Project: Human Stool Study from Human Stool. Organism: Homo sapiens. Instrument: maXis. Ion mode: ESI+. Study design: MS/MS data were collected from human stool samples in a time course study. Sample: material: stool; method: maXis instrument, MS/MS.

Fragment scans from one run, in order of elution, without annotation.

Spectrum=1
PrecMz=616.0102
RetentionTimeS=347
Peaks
133.083 (100) 177.107 (63) 144.073 (35) 102.066 (31)
124.078 (27) 146.090 (23) 166.086 (20) 221.132 (17)
155.095 (15) 188.097 (9) 614.321 (9) 393.198 (8)
613.986 (8) 437.222 (7) 481.247 (7) 168.102 (7)
349.172 (5) 178.110 (5) 131.067 (5) 525.272 (5)
134.086 (5) 569.296 (5)

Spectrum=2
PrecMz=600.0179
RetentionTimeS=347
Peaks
133.083 (100) 177.107 (60) 102.065 (32) 144.073 (27)
124.077 (24) 146.090 (20) 166.085 (16) 221.133 (16)
155.095 (13) 188.097 (9) 481.246 (8) 349.172 (8)
437.220 (8) 393.197 (7) 178.110 (6) 168.101 (6)
134.085 (5) 175.091 (5) 569.297 (5) 131.066 (5)
525.273 (5) 190.114 (4)

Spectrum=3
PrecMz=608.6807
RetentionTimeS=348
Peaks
133.082 (100) 102.065 (54) 177.106 (48) 124.077 (36)
146.089 (17) 155.094 (17) 221.130 (7) 131.066 (7)
134.085 (6) 144.072 (6) 168.101 (5) 117.088 (4)
111.070 (4) 178.109 (4) 113.057 (4) 166.084 (4)
175.090 (4) 159.096 (3) 115.071 (3) 199.117 (2)

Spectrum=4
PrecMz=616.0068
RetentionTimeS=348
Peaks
133.082 (100) 177.106 (64) 144.072 (30) 124.077 (29)
102.065 (29) 146.088 (23) 166.084 (19) 221.130 (14)
155.093 (13) 437.219 (9) 188.096 (8) 393.195 (8)
481.243 (7) 168.101 (7) 614.317 (7) 349.170 (7)
525.268 (6) 613.983 (6) 178.109 (6) 134.085 (6)
613.317 (6) 175.089 (6)

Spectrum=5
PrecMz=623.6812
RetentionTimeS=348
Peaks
133.082 (100) 177.106 (62) 102.065 (38) 124.077 (30)
155.093 (21) 146.089 (20) 144.072 (13) 221.130 (9)
166.084 (8) 175.089 (7) 188.096 (6) 134.085 (6)
131.066 (5) 168.101 (5) 178.109 (5) 111.070 (4)
117.087 (4) 199.118 (4) 622.005 (3) 113.056 (3)
210.108 (3) 174.066 (3)

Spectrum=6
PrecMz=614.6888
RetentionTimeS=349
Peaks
133.082 (100) 177.106 (69) 144.072 (31) 124.076 (30)
102.065 (28) 146.089 (22) 166.084 (18) 221.130 (18)
155.093 (14) 168.100 (10) 188.095 (8) 525.269 (6)
437.217 (6) 569.295 (6) 131.066 (6) 134.085 (5)
393.194 (5) 175.090 (5) 265.154 (5) 349.171 (5)
481.246 (4) 178.109 (4)

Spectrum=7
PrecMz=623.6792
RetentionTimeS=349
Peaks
133.080 (100) 102.063 (41) 177.103 (40) 124.075 (32)
146.086 (18) 155.091 (17) 221.126 (7) 134.083 (6)
144.070 (6) 131.063 (5) 175.086 (4) 117.085 (4)
166.081 (4) 199.114 (4) 178.106 (4) 168.098 (4)
111.068 (3) 113.055 (3) 115.071 (3) 621.995 (3)
159.093 (2)

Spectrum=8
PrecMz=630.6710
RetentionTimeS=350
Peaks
133.079 (100) 177.103 (62) 144.069 (40) 102.063 (36)
124.075 (25) 166.081 (21) 146.086 (20) 221.126 (18)
155.091 (15) 188.092 (11) 168.098 (9) 628.644 (9)
481.235 (8) 131.063 (8) 134.083 (8) 628.978 (7)
437.210 (7) 175.086 (7) 393.189 (7) 525.261 (7)
178.106 (6) 190.109 (6)

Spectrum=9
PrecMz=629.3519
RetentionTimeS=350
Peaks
133.079 (100) 177.102 (72) 144.069 (40) 124.075 (29)
102.063 (27) 166.082 (22) 221.126 (21) 146.086 (20)
155.091 (12) 188.093 (10) 393.186 (10) 437.213 (9)
134.082 (8) 481.235 (8) 168.097 (7) 190.110 (7)
175.087 (7) 525.259 (7) 178.106 (7) 349.164 (6)
613.306 (6) 569.283 (5)

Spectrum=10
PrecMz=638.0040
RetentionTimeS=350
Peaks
133.080 (100) 177.103 (57) 102.063 (32) 124.075 (27)
155.091 (19) 146.086 (19) 144.069 (19) 221.126 (11)
166.081 (9) 188.092 (7) 134.083 (7) 168.098 (6)
175.085 (5) 131.062 (5) 178.106 (4) 117.085 (4)
210.105 (4) 199.114 (4) 111.067 (3) 232.116 (3)
159.092 (3) 265.150 (3)

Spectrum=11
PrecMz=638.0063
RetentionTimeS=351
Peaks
133.077 (100) 177.100 (47) 102.062 (36) 124.072 (29)
155.088 (19) 146.083 (19) 221.122 (10) 144.067 (8)
168.095 (6) 134.080 (6) 166.078 (5) 131.060 (5)
188.089 (5) 175.083 (5) 178.102 (4) 111.065 (4)
117.083 (4) 199.111 (3) 113.053 (2) 265.146 (2)
159.090 (2) 210.100 (2)

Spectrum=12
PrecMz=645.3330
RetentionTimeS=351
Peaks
133.077 (100) 177.099 (66) 144.067 (40) 102.061 (31)
124.072 (30) 166.078 (20) 146.083 (20) 221.122 (17)
155.088 (14) 188.090 (12) 168.094 (11) 643.311 (9)
437.203 (8) 643.642 (8) 393.181 (8) 481.226 (6)
190.106 (6) 131.061 (6) 175.084 (6) 569.271 (6)
134.081 (6) 613.295 (6)

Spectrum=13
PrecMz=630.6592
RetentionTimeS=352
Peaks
133.077 (100) 177.099 (59) 102.061 (35) 144.067 (34)
166.078 (24) 221.122 (23) 124.072 (23) 146.084 (22)
155.088 (19) 188.089 (14) 168.095 (13) 628.634 (10)
628.969 (10) 134.079 (9) 481.228 (8) 190.107 (8)
437.203 (7) 265.144 (7) 525.250 (7) 305.132 (7)
349.159 (7) 175.083 (7)

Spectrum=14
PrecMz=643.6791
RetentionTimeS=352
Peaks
133.077 (100) 177.099 (67) 144.067 (35) 102.062 (33)
124.072 (32) 146.084 (19) 221.121 (18) 166.078 (18)
155.088 (13) 188.089 (12) 168.095 (8) 178.103 (7)
481.227 (7) 393.181 (7) 437.201 (6) 175.082 (6)
131.061 (6) 525.249 (6) 134.081 (6) 265.144 (6)
569.271 (6) 199.111 (6)

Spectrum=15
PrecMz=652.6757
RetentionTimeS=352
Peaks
133.076 (100) 177.099 (57) 102.061 (37) 124.072 (31)
155.087 (20) 146.082 (17) 144.065 (13) 166.077 (10)
221.121 (9) 188.088 (6) 175.082 (6) 131.060 (6)
134.080 (5) 168.094 (5) 117.083 (4) 199.109 (4)
178.101 (4) 210.099 (3) 115.068 (3) 159.089 (3)
111.065 (3) 113.051 (3)

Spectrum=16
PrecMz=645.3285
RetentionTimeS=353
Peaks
133.076 (100) 177.098 (61) 144.067 (31) 102.060 (27)
146.083 (23) 124.071 (23) 166.078 (21) 221.120 (19)
188.088 (13) 155.086 (12) 134.078 (10) 643.305 (9)
643.636 (9) 393.178 (8) 175.083 (8) 481.225 (8)
131.061 (7) 168.094 (7) 117.082 (7) 569.267 (7)
375.170 (6) 178.100 (6)

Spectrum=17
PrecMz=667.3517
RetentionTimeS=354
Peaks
133.077 (100) 177.099 (47) 124.072 (32) 102.061 (31)
155.088 (24) 146.084 (20) 144.066 (14) 221.122 (11)
166.078 (10) 188.089 (7) 168.095 (7) 175.083 (6)
131.060 (6) 117.083 (5) 134.080 (5) 178.103 (5)
210.101 (4) 199.110 (4) 232.111 (4) 111.065 (4)
113.051 (3) 265.145 (3)

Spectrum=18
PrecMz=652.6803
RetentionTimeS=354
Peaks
133.077 (100) 177.100 (59) 102.061 (42) 124.072 (35)
146.083 (27) 155.088 (25) 144.067 (16) 221.121 (14)
166.078 (13) 134.080 (10) 168.095 (8) 188.090 (7)
175.082 (7) 199.110 (7) 178.102 (6) 111.065 (6)
117.083 (6) 131.060 (6) 265.147 (4) 393.178 (3)
115.067 (3) 174.061 (3)

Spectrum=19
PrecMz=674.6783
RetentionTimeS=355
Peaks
133.077 (100) 177.099 (67) 144.067 (36) 166.078 (29)
102.061 (28) 124.072 (23) 146.083 (20) 188.090 (16)
221.123 (15) 155.088 (14) 672.991 (12) 672.658 (11)
210.100 (9) 168.095 (9) 393.181 (7) 175.084 (7)
134.079 (6) 117.085 (6) 437.202 (5) 613.299 (5)
232.113 (5) 349.158 (5)

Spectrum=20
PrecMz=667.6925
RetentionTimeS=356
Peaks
133.078 (100) 177.100 (60) 102.062 (46) 124.073 (40)
155.089 (22) 146.084 (19) 144.067 (18) 166.079 (12)
221.123 (11) 188.090 (11) 134.081 (9) 168.096 (7)
199.111 (6) 111.065 (6) 175.084 (5) 265.147 (5)
117.084 (5) 178.103 (4) 159.092 (4) 131.061 (4)
113.054 (4) 210.100 (4)

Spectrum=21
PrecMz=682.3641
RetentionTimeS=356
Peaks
133.078 (100) 177.101 (46) 102.062 (33) 124.073 (29)
146.084 (22) 144.068 (18) 155.088 (18) 166.079 (16)
221.123 (11) 175.084 (6) 188.090 (6) 210.101 (6)
134.081 (5) 168.095 (5) 131.061 (5) 199.112 (5)
178.105 (4) 265.146 (4) 117.084 (4) 113.053 (4)
111.065 (4) 159.092 (3)

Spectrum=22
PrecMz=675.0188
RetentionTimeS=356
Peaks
133.077 (100) 177.101 (51) 144.068 (31) 166.079 (27)
124.073 (24) 102.062 (22) 221.124 (19) 146.084 (17)
188.090 (17) 210.101 (13) 155.089 (12) 672.992 (11)
175.085 (10) 672.657 (9) 131.063 (9) 673.325 (9)
393.183 (8) 437.206 (6) 134.079 (6) 481.231 (6)
178.103 (6) 658.328 (5)

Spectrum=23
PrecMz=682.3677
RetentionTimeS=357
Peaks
133.078 (100) 177.101 (60) 102.062 (37) 124.073 (33)
146.084 (19) 155.089 (19) 166.079 (15) 144.068 (12)
221.124 (12) 188.091 (8) 168.096 (8) 175.084 (7)
199.111 (7) 117.084 (6) 210.100 (6) 131.061 (6)
232.112 (5) 178.105 (5) 134.083 (5) 111.067 (4)
190.106 (4) 113.053 (3)

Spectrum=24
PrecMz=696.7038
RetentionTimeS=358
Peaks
133.078 (100) 177.101 (63) 102.062 (37) 124.073 (34)
146.084 (22) 155.089 (21) 144.068 (21) 221.124 (16)
166.079 (12) 188.090 (12) 134.081 (9) 175.084 (7)
199.113 (7) 232.113 (7) 168.095 (6) 131.062 (6)
210.103 (6) 117.084 (5) 254.125 (5) 265.148 (4)
159.091 (4) 113.053 (4)

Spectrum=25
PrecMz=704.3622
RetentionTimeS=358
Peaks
133.078 (100) 177.101 (73) 144.068 (61) 166.079 (46)
221.123 (27) 124.072 (26) 188.090 (24) 102.061 (22)
146.084 (20) 702.346 (19) 155.089 (15) 210.103 (13)
168.095 (12) 199.112 (11) 702.009 (10) 254.125 (8)
349.161 (7) 175.085 (7) 178.103 (7) 701.345 (6)
131.063 (6) 525.252 (6)

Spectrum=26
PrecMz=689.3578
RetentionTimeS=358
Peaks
177.100 (100) 133.077 (94) 144.067 (56) 166.079 (39)
124.074 (39) 146.085 (29) 221.124 (27) 102.062 (23)
188.091 (22) 210.103 (16) 155.089 (16) 178.104 (11)
687.336 (11) 175.085 (11) 168.093 (10) 190.110 (10)
117.084 (9) 687.666 (9) 199.109 (9) 199.079 (9)
393.180 (9) 219.109 (8)

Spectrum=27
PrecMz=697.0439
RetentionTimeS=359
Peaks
133.078 (100) 177.102 (43) 102.062 (29) 124.073 (27)
146.084 (24) 144.068 (17) 155.089 (17) 221.125 (11)
188.092 (9) 166.080 (9) 178.105 (8) 175.087 (7)
117.084 (6) 168.097 (5) 265.145 (5) 131.062 (5)
199.112 (5) 157.074 (5) 134.080 (4) 232.113 (4)
111.068 (4) 210.103 (4)

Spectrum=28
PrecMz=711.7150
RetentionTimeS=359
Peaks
133.079 (100) 177.101 (69) 102.062 (44) 124.073 (33)
155.090 (28) 146.085 (27) 144.069 (23) 166.080 (19)
221.125 (13) 175.086 (12) 188.092 (12) 131.062 (8)
178.104 (8) 199.114 (7) 134.082 (7) 168.097 (7)
117.084 (6) 232.114 (6) 210.104 (6) 115.068 (5)
265.145 (5) 159.091 (5)

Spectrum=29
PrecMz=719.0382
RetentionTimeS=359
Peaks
133.078 (100) 177.101 (74) 719.028 (58) 144.068 (53)
166.079 (28) 124.073 (23) 102.063 (23) 221.124 (21)
188.091 (16) 146.085 (15) 716.693 (10) 232.114 (10)
155.090 (9) 265.147 (9) 701.354 (8) 131.062 (8)
199.112 (8) 168.096 (8) 175.085 (8) 210.102 (8)
437.209 (7) 178.105 (7)

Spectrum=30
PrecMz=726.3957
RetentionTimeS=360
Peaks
133.079 (100) 177.103 (53) 102.063 (30) 144.070 (29)
124.075 (29) 166.080 (19) 221.126 (17) 146.086 (15)
155.091 (14) 188.094 (13) 199.113 (9) 232.116 (8)
131.063 (7) 175.086 (7) 178.105 (7) 210.103 (6)
117.086 (6) 134.082 (5) 265.148 (5) 159.094 (5)
168.099 (5) 103.066 (4)

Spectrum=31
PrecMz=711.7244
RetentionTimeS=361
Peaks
133.079 (100) 177.103 (56) 102.063 (38) 124.074 (36)
155.091 (31) 166.082 (22) 146.087 (20) 221.126 (18)
144.069 (15) 188.093 (13) 159.093 (8) 168.097 (8)
111.068 (7) 265.151 (6) 585.273 (6) 134.083 (5)
232.115 (5) 117.087 (5) 233.058 (5) 199.115 (5)
309.170 (5) 113.056 (4)

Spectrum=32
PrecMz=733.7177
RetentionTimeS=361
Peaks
133.079 (100) 177.103 (84) 733.711 (59) 144.070 (57)
166.081 (48) 188.093 (34) 221.125 (28) 102.063 (25)
210.103 (18) 146.086 (18) 124.075 (15) 731.696 (13)
175.089 (13) 155.091 (13) 732.048 (12) 168.099 (12)
265.148 (11) 567.268 (11) 232.119 (11) 178.106 (9)
199.117 (9) 727.376 (9)

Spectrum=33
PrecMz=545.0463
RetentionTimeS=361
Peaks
133.079 (100) 177.103 (54) 102.064 (43) 124.074 (30)
300.167 (23) 146.086 (20) 299.160 (19) 155.091 (15)
144.069 (15) 166.081 (10) 168.099 (10) 221.127 (8)
178.107 (6) 525.257 (6) 481.233 (6) 134.084 (6)
425.243 (5) 174.065 (5) 188.094 (5) 117.084 (5)
424.234 (5) 147.029 (5)

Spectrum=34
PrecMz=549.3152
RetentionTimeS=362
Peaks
300.169 (100) 299.162 (49) 549.316 (27) 301.173 (21)
425.247 (19) 133.080 (17) 424.239 (16) 177.104 (10)
102.063 (8) 124.074 (8) 426.249 (7) 144.070 (5)
146.086 (4) 221.127 (3) 166.082 (3) 302.174 (3)
227.143 (3) 285.146 (2)

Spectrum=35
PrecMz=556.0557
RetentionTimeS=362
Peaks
133.081 (100) 177.104 (60) 102.064 (53) 124.076 (42)
146.088 (32) 144.071 (18) 155.092 (16) 166.082 (13)
221.126 (10) 188.094 (8) 137.056 (8) 117.085 (8)
111.067 (7) 134.083 (7) 196.076 (7) 178.108 (6)
160.037 (6) 525.258 (6) 210.107 (5) 115.070 (5)
437.213 (5) 174.065 (5)

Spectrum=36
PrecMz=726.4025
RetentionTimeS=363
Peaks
133.080 (100) 177.103 (78) 102.064 (48) 146.089 (39)
166.084 (39) 124.076 (39) 144.069 (33) 155.092 (26)
168.100 (23) 221.129 (19) 175.088 (17) 188.095 (15)
111.068 (12) 232.121 (11) 159.093 (9) 117.086 (9)
331.156 (9) 131.062 (8) 115.071 (8) 306.135 (8)
134.083 (8) 210.104 (8)

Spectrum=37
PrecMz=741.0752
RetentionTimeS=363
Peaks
133.080 (100) 146.087 (48) 124.075 (48) 177.103 (45)
102.064 (37) 144.070 (25) 155.092 (23) 166.081 (22)
188.093 (19) 175.087 (13) 131.064 (12) 168.097 (11)
134.083 (10) 232.116 (9) 199.113 (9) 525.268 (7)
221.130 (7) 159.092 (7) 177.044 (6) 179.095 (6)
178.104 (6) 265.146 (6)

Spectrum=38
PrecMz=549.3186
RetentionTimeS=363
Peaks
300.170 (100) 299.162 (43) 549.319 (23) 301.173 (18)
425.248 (17) 424.240 (11) 426.251 (6) 133.080 (5)
177.104 (4) 302.177 (3) 227.144 (2)

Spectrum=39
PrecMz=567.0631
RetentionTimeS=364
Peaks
133.081 (100) 177.105 (51) 102.064 (40) 124.075 (35)
146.088 (24) 144.071 (23) 166.082 (16) 155.093 (13)
221.127 (10) 175.092 (9) 168.098 (8) 188.094 (8)
331.157 (7) 152.054 (7) 174.064 (6) 437.216 (6)
111.069 (5) 160.036 (5) 178.108 (5) 134.084 (5)
222.130 (5) 232.118 (5)

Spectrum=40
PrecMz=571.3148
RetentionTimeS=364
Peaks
133.081 (100) 177.104 (77) 144.071 (60) 102.064 (37)
124.075 (35) 146.088 (31) 166.082 (26) 221.127 (20)
152.053 (17) 188.096 (15) 168.100 (15) 155.093 (13)
481.243 (12) 233.059 (12) 349.164 (11) 137.056 (11)
210.107 (11) 569.292 (11) 178.108 (10) 134.083 (10)
525.257 (10) 393.190 (9)

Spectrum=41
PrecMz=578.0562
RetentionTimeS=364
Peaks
133.080 (100) 102.063 (54) 177.105 (50) 124.075 (38)
144.070 (32) 146.088 (21) 155.093 (14) 166.082 (13)
221.128 (12) 422.224 (10) 525.265 (10) 188.096 (10)
134.081 (8) 233.058 (8) 137.059 (8) 174.067 (8)
168.098 (7) 423.233 (6) 218.091 (6) 152.052 (6)
199.113 (6) 481.237 (6)

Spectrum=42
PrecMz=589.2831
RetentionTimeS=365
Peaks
466.215 (100) 464.200 (75) 465.205 (50) 133.082 (49)
299.128 (42) 177.106 (36) 297.112 (30) 144.071 (26)
102.064 (24) 589.281 (23) 467.220 (20) 124.077 (20)
146.089 (13) 188.094 (13) 221.128 (10) 348.193 (10)
166.084 (9) 300.130 (9) 155.095 (8) 406.199 (8)
392.183 (8) 586.638 (8)

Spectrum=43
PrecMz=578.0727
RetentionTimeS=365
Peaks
133.081 (100) 177.106 (51) 102.064 (43) 124.076 (38)
146.088 (23) 166.083 (21) 144.072 (18) 221.129 (14)
155.092 (13) 174.067 (10) 277.082 (9) 422.229 (8)
111.068 (8) 329.174 (8) 436.160 (8) 210.107 (8)
349.169 (7) 131.062 (7) 233.060 (7) 134.085 (6)
182.046 (6) 152.054 (6)

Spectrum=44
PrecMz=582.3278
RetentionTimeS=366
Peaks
133.081 (100) 177.105 (63) 102.065 (34) 144.070 (28)
221.129 (24) 124.078 (22) 146.087 (20) 424.245 (17)
166.082 (16) 287.137 (15) 131.066 (15) 152.052 (15)
160.038 (15) 188.094 (14) 212.125 (13) 138.029 (12)
178.107 (12) 329.167 (12) 549.312 (11) 254.134 (10)
155.091 (10) 175.090 (9)

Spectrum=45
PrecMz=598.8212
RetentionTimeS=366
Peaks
133.081 (100) 177.106 (86) 144.072 (79) 166.084 (64)
102.065 (52) 124.076 (48) 138.028 (34) 146.090 (31)
188.095 (30) 210.105 (22) 155.093 (20) 221.129 (20)
131.063 (20) 232.119 (20) 175.090 (18) 212.123 (16)
287.135 (16) 178.106 (14) 265.154 (14) 207.048 (14)
471.245 (14) 233.059 (13)

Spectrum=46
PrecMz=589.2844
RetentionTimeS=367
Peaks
466.217 (100) 464.204 (68) 465.209 (58) 133.082 (51)
299.129 (50) 177.107 (30) 589.283 (22) 348.195 (22)
406.198 (21) 102.065 (19) 467.221 (18) 144.072 (17)
124.076 (13) 421.222 (13) 392.180 (12) 146.089 (12)
155.094 (10) 346.176 (10) 297.113 (10) 166.085 (9)
233.060 (7) 333.173 (7)

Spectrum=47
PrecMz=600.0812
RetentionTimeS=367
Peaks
133.083 (100) 177.106 (74) 102.066 (43) 124.078 (37)
144.072 (29) 221.128 (21) 168.101 (20) 155.094 (18)
188.097 (16) 210.108 (16) 166.084 (15) 299.127 (14)
131.065 (13) 134.085 (13) 277.084 (12) 393.198 (12)
265.156 (11) 146.089 (11) 207.045 (11) 569.294 (11)
287.131 (10) 175.094 (9)

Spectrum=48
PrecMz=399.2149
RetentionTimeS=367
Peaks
168.097 (100) 108.078 (26) 107.047 (25) 274.135 (24)
150.086 (22) 275.167 (20) 145.026 (14) 293.179 (12)
276.170 (10) 351.155 (8) 169.098 (7) 233.064 (7)
233.153 (6) 153.060 (6) 215.107 (6) 107.973 (6)
170.100 (6) 273.119 (6) 331.208 (6) 166.082 (6)
161.054 (5) 235.086 (5)

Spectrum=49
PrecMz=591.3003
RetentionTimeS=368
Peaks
466.218 (100) 299.129 (45) 464.201 (35) 467.224 (27)
465.207 (25) 591.299 (20) 133.083 (13) 300.133 (12)
348.193 (12) 102.065 (11) 589.283 (10) 346.175 (8)
297.112 (8) 406.197 (8) 333.171 (7) 177.109 (7)
177.050 (7) 144.072 (6) 166.086 (6) 134.089 (5)
421.220 (5) 468.224 (5)

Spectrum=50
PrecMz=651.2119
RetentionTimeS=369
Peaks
177.049 (100) 145.024 (27) 457.159 (23) 178.052 (11)
133.080 (9) 117.031 (8) 458.163 (8) 350.091 (6)
475.171 (5) 144.072 (5) 177.108 (4) 459.163 (4)
259.084 (4) 182.053 (4) 221.132 (4) 260.090 (3)
415.147 (3) 606.183 (3) 476.156 (3) 146.028 (3)
133.061 (3) 499.167 (3)

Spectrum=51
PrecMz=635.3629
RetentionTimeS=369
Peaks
177.106 (100) 133.083 (82) 166.085 (55) 144.072 (39)
124.079 (31) 188.095 (25) 317.145 (24) 633.162 (20)
331.150 (20) 146.091 (20) 181.041 (20) 299.128 (20)
196.081 (20) 232.124 (20) 155.097 (19) 102.065 (18)
306.143 (17) 115.073 (17) 233.060 (17) 200.097 (15)
614.264 (15) 463.240 (15)

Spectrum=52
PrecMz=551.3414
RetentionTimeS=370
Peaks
426.261 (100) 301.181 (67) 551.341 (47) 427.265 (32)
300.173 (29) 302.184 (16) 299.166 (11) 425.251 (8)
549.326 (6) 166.082 (5) 428.267 (5) 177.105 (4)
133.082 (4) 424.245 (4) 126.087 (2)

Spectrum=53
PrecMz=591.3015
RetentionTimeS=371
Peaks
466.217 (100) 133.082 (46) 299.130 (43) 464.202 (40)
465.207 (37) 102.064 (28) 177.106 (25) 467.222 (25)
591.296 (24) 300.132 (17) 406.203 (14) 392.189 (14)
589.286 (13) 468.221 (13) 134.085 (13) 144.072 (12)
146.091 (12) 131.066 (11) 221.131 (10) 297.113 (9)
196.077 (9) 210.107 (8)

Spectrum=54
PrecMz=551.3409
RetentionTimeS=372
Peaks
426.260 (100) 300.173 (83) 301.179 (73) 551.341 (52)
299.164 (35) 427.265 (27) 549.327 (17) 425.250 (16)
424.246 (15) 302.184 (14) 177.108 (12) 133.082 (8)
285.150 (4) 428.271 (4) 188.096 (4) 438.700 (4)
136.109 (3) 139.047 (3) 177.046 (3) 102.065 (3)
166.085 (3) 174.075 (3)

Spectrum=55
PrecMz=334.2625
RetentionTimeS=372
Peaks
242.203 (100) 334.264 (84) 91.052 (26) 243.205 (17)
92.054 (5) 145.025 (4) 224.194 (4) 138.086 (4)
205.118 (3) 271.133 (3) 179.160 (3) 237.114 (3)
287.125 (3) 244.202 (3) 181.161 (3) 178.055 (3)
189.033 (3) 292.114 (3) 50.062 (3) 133.067 (3)
233.143 (3) 273.127 (3)

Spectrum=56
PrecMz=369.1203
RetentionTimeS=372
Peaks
177.049 (100) 145.024 (70) 149.055 (12) 117.030 (12)
178.052 (7) 146.028 (6) 161.054 (4) 285.100 (4)
253.076 (2) 150.059 (2)

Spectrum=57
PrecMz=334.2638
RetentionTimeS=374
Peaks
334.263 (100) 242.204 (87) 91.052 (28) 243.207 (16)
145.024 (8) 177.048 (5) 229.118 (5) 169.096 (5)
244.208 (4) 117.052 (4) 138.069 (4) 168.055 (4)
198.074 (4) 255.082 (4) 108.956 (4) 148.077 (4)
161.134 (4) 183.028 (4) 241.082 (4) 256.981 (4)
332.178 (4) 147.116 (4)

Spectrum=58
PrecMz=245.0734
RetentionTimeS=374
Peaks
145.024 (100) 177.050 (83) 117.032 (66) 199.970 (59)
231.027 (53) 217.983 (53) 149.054 (44) 235.990 (41)
233.005 (33) 175.001 (32) 171.981 (30) 146.029 (27)
189.991 (26) 178.050 (26) 159.012 (25) 189.019 (25)
193.016 (24) 243.047 (23) 134.033 (23) 234.013 (21)
200.976 (19) 199.003 (18)

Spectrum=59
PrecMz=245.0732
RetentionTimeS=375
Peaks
145.024 (100) 177.049 (100) 235.992 (97) 117.030 (64)
161.056 (49) 149.056 (42) 217.982 (38) 178.053 (34)
231.025 (25) 233.007 (23) 235.021 (23) 146.031 (22)
218.989 (22) 207.024 (22) 175.001 (21) 199.971 (21)
192.004 (19) 189.988 (19) 208.004 (19) 171.978 (18)
185.002 (18) 175.071 (17)

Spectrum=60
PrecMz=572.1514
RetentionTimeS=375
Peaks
177.050 (100) 145.025 (49) 177.108 (42) 443.089 (33)
178.051 (27) 133.082 (27) 397.095 (27) 461.097 (26)
425.080 (21) 569.303 (18) 388.091 (16) 407.070 (16)
207.105 (16) 117.030 (15) 102.064 (14) 182.058 (14)
221.127 (13) 444.085 (13) 526.264 (12) 152.060 (12)
160.039 (12) 166.086 (11)
